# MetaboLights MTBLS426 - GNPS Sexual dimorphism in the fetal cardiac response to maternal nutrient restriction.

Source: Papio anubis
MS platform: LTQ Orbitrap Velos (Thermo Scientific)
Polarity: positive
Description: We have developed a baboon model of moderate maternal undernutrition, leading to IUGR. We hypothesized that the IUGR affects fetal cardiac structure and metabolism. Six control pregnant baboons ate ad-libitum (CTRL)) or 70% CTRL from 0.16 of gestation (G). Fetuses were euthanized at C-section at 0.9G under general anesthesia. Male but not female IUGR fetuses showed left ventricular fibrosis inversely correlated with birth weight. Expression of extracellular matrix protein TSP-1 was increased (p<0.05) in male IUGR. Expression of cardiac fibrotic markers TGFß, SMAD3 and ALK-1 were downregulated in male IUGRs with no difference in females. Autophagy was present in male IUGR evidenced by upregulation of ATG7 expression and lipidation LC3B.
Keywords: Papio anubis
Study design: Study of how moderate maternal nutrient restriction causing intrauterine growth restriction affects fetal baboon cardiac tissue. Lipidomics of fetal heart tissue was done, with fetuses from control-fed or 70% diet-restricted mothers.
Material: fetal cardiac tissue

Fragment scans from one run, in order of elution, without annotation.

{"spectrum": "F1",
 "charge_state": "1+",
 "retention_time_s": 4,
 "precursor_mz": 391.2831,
 "ions": [[71.0750,0.10],[113.0665,0.29],[148.9645,1.00],[166.8493,0.26],[261.1004,0.12],[279.0894,0.95],[373.1478,0.07]]}

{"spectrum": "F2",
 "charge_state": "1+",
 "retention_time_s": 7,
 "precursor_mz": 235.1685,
 "ions": [[69.0101,0.07],[131.1196,0.12],[137.0617,0.25],[147.1235,0.09],[160.8053,0.10],[165.1373,0.15],[173.0447,0.13],[176.0478,0.07],[179.1820,0.15],[193.2041,0.15],[207.1403,0.12],[217.1873,1.00]]}

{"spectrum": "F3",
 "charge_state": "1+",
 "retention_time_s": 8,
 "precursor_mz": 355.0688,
 "ions": [[184.1325,0.04],[198.0670,0.04],[227.0706,0.04],[247.2103,0.04],[266.9986,0.34],[285.0095,0.91],[355.0694,1.00]]}

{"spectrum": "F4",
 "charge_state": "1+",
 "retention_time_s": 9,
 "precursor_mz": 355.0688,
 "ions": [[97.1068,0.10],[103.1334,0.09],[132.9719,0.08],[193.1926,0.10],[255.2064,0.09],[256.1833,0.07],[257.2279,0.11],[267.0945,0.47],[267.9765,0.22],[281.1137,0.11],[285.0867,0.78],[293.1419,0.11],[295.0764,0.13],[309.3532,0.41],[313.8389,0.24],[327.3274,0.12],[337.0732,1.00],[338.3216,0.13]]}

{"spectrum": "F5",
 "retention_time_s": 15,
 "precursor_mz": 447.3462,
 "ions": [[85.0666,0.20],[141.0349,0.62],[149.0235,0.20],[173.1259,0.04],[289.2039,0.75],[304.2344,0.04],[341.1180,0.05],[343.1593,0.11],[364.8661,0.05],[375.0890,0.07],[375.8638,0.04],[405.6637,0.08],[412.2213,0.05],[429.0544,0.11],[430.2785,0.18],[431.1515,1.00],[439.9024,0.11]]}

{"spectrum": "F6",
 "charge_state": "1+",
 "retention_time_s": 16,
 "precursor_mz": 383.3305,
 "ions": [[95.0536,0.23],[123.0493,0.18],[133.1464,0.45],[137.1165,0.23],[160.9665,0.18],[189.1197,0.32],[190.9121,0.24],[195.0888,0.23],[207.1162,0.26],[243.2772,0.27],[279.2233,0.18],[283.3060,0.41],[287.1785,0.30],[340.1370,0.33],[341.0139,0.68],[359.9276,0.23],[365.2738,1.00],[366.4253,0.30]]}

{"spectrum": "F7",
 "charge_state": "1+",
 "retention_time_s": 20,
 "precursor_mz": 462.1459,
 "ions": [[257.1469,0.05],[381.2018,0.06],[402.1544,0.11],[402.8702,0.07],[420.9929,0.12],[427.4609,0.05],[439.0929,0.09],[444.0602,0.34],[445.1405,1.00]]}

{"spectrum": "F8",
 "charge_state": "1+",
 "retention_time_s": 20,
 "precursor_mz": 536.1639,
 "ions": [[281.1637,0.19],[299.1819,0.16],[503.1735,0.46],[518.3787,0.14],[519.2823,1.00]]}

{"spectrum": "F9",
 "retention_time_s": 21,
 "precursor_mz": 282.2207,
 "ions": [[156.1538,0.02],[229.2144,0.02],[276.8586,0.04],[282.2216,1.00]]}

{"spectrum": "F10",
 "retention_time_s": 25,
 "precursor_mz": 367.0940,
 "ions": [[122.9637,0.05],[125.1058,0.06],[213.0146,0.05],[309.1183,1.00],[331.3908,0.08],[340.1957,0.37],[347.9768,0.07],[350.2118,0.05]]}

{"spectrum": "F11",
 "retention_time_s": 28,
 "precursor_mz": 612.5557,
 "ions": [[299.7852,0.39],[313.2344,0.69],[315.2210,0.12],[320.1726,0.15],[339.0195,0.68],[355.1685,0.28],[356.1491,0.64],[357.1403,1.00],[429.7473,0.10],[456.4162,0.10],[483.8095,0.19],[507.1892,0.16],[514.3251,0.19],[525.4320,0.17],[569.4454,0.13],[577.7136,0.54],[595.0266,0.15],[595.7470,0.53]]}

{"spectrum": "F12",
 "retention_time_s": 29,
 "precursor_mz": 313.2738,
 "ions": [[128.1655,0.27],[137.1797,0.13],[169.2038,0.15],[180.0718,0.07],[203.1639,0.07],[225.1082,0.12],[235.1737,0.07],[239.1732,0.66],[240.2489,0.05],[251.1088,0.21],[253.1684,0.17],[254.2977,0.06],[267.2772,0.10],[268.2589,0.25],[271.2863,0.12],[281.0448,0.23],[295.0838,1.00],[296.1788,0.37]]}
